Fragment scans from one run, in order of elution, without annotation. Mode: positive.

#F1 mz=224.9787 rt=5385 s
<peaks>
(101.0658,5),
(122.9919,5),
(141.1093,4),
(149.0364,5),
(151.0778,10),
(153.0454,8),
(161.1280,8),
(165.0266,11),
(167.1628,5),
(179.0605,20),
(182.2261,5),
(183.1151,10),
(184.0423,12),
(189.1579,8),
(193.1670,5),
(206.2308,6),
(207.0662,100),
(208.0274,8)
</peaks>

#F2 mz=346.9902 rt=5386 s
<peaks>
(151.0761,10),
(186.9462,15),
(208.9650,11),
(212.1445,10),
(245.1365,15),
(261.9363,10),
(265.1181,20),
(272.2611,17),
(277.3204,22),
(285.1701,11),
(286.7398,11),
(289.1271,14),
(301.2193,12),
(303.1437,16),
(305.1241,11),
(311.3386,11),
(329.2669,100),
(330.2745,27)
</peaks>

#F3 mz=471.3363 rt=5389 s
<peaks>
(178.9899,19),
(270.3000,21),
(291.0621,17),
(325.2250,18),
(329.2402,33),
(339.2746,28),
(341.2013,20),
(353.2657,18),
(383.3900,27),
(389.1219,30),
(397.1406,20),
(411.2845,80),
(412.4656,34),
(413.3286,46),
(425.2911,16),
(435.5248,22),
(453.5025,100),
(454.4449,93)
</peaks>

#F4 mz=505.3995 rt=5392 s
<peaks>
(260.1277,22),
(319.1502,22),
(399.2419,19),
(417.4602,34),
(420.3872,44),
(423.1822,24),
(433.4940,18),
(445.2777,78),
(446.4061,24),
(447.3049,81),
(459.4220,31),
(461.3087,44),
(463.4567,25),
(473.4278,19),
(488.3911,83),
(489.3537,29),
(497.0565,100),
(497.7291,29)
</peaks>

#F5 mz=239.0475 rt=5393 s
<peaks>
(116.9679,34),
(117.9712,12),
(138.0004,63),
(138.1274,2),
(138.9850,6),
(156.0111,7),
(162.0004,36),
(179.0269,100),
(180.0110,7),
(180.9950,46),
(181.0844,2),
(182.1538,14),
(195.0358,10),
(196.0394,47),
(196.1692,4),
(197.0408,82),
(221.2028,3),
(222.1852,5)
</peaks>

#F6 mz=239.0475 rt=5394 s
<peaks>
(89.1007,2),
(133.1476,11),
(135.0886,3),
(179.0162,100),
(182.2048,11),
(195.2054,3),
(196.0713,15),
(197.0495,48),
(203.2614,4),
(221.2115,48),
(222.1483,6)
</peaks>

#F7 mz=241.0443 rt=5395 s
<peaks>
(111.1511,2),
(123.0310,4),
(141.0647,3),
(153.1974,2),
(159.0928,3),
(167.1258,10),
(181.0007,100),
(182.0109,67),
(182.9854,12),
(187.1087,4),
(195.2367,10),
(196.0848,3),
(198.9576,13),
(199.9566,5),
(205.1734,11),
(213.1270,3),
(223.1990,63),
(224.1508,4)
</peaks>

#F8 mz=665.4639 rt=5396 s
<peaks>
(142.9019,5),
(347.1065,5),
(352.3931,38),
(353.4000,6),
(405.8483,5),
(439.1987,7),
(440.2036,14),
(441.2083,15),
(478.0311,5),
(495.2670,14),
(496.2681,72),
(497.2717,100),
(552.3337,19),
(553.3348,44),
(609.4030,9),
(646.7180,14),
(647.7242,7),
(659.4558,5)
</peaks>

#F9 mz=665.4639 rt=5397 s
<peaks>
(552.5103,6),
(553.4594,14),
(605.6141,3),
(607.0115,4),
(608.3557,23),
(609.4796,100),
(610.4675,3),
(647.0479,10),
(647.7591,15),
(648.5627,6)
</peaks>

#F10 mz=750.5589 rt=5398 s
<peaks>
(203.1507,14),
(361.4473,16),
(364.3318,100),
(365.4223,22),
(387.3082,33),
(390.4183,66),
(479.5542,17),
(521.7324,16),
(563.5070,23),
(626.7071,24),
(690.7863,51),
(693.5510,13),
(707.7057,44),
(708.8798,15),
(713.5095,16),
(715.8837,16),
(732.5054,52),
(733.3552,24)
</peaks>

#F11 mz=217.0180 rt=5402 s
<peaks>
(111.1432,5),
(121.0118,14),
(133.1710,17),
(140.0963,8),
(143.0418,17),
(144.8382,5),
(149.1898,8),
(155.0651,58),
(157.1189,51),
(158.0499,21),
(171.1739,6),
(173.0727,100),
(175.0250,20),
(176.0308,20),
(185.1989,5),
(189.0934,19),
(199.1452,91),
(200.1473,15)
</peaks>

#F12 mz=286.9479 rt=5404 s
<peaks>
(97.0041,2),
(104.9921,100),
(124.9996,4),
(177.0674,43),
(224.9677,6)
</peaks>

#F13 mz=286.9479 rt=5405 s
<peaks>
(105.0392,100),
(137.0484,10),
(169.1734,13),
(177.1272,21),
(196.1928,11),
(205.0310,10),
(225.2319,10),
(227.1198,29),
(229.2696,11),
(239.1751,10),
(244.0354,13),
(245.1763,18),
(251.2193,18),
(259.2995,17),
(268.3122,24),
(269.1901,46),
(270.2094,27),
(278.8622,12)
</peaks>

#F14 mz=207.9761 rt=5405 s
<peaks>
(96.9380,1),
(108.9399,1),
(163.0220,1),
(166.0872,3),
(190.1220,2),
(190.1584,2),
(207.9761,100)
</peaks>

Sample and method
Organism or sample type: Homo sapiens
Instrument: LTQ Orbitrap Velos
This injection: method: lipidomics, positive mode; treatment: mock infection; time: 0 hours; material: Calu-3 2B4 cells
Project: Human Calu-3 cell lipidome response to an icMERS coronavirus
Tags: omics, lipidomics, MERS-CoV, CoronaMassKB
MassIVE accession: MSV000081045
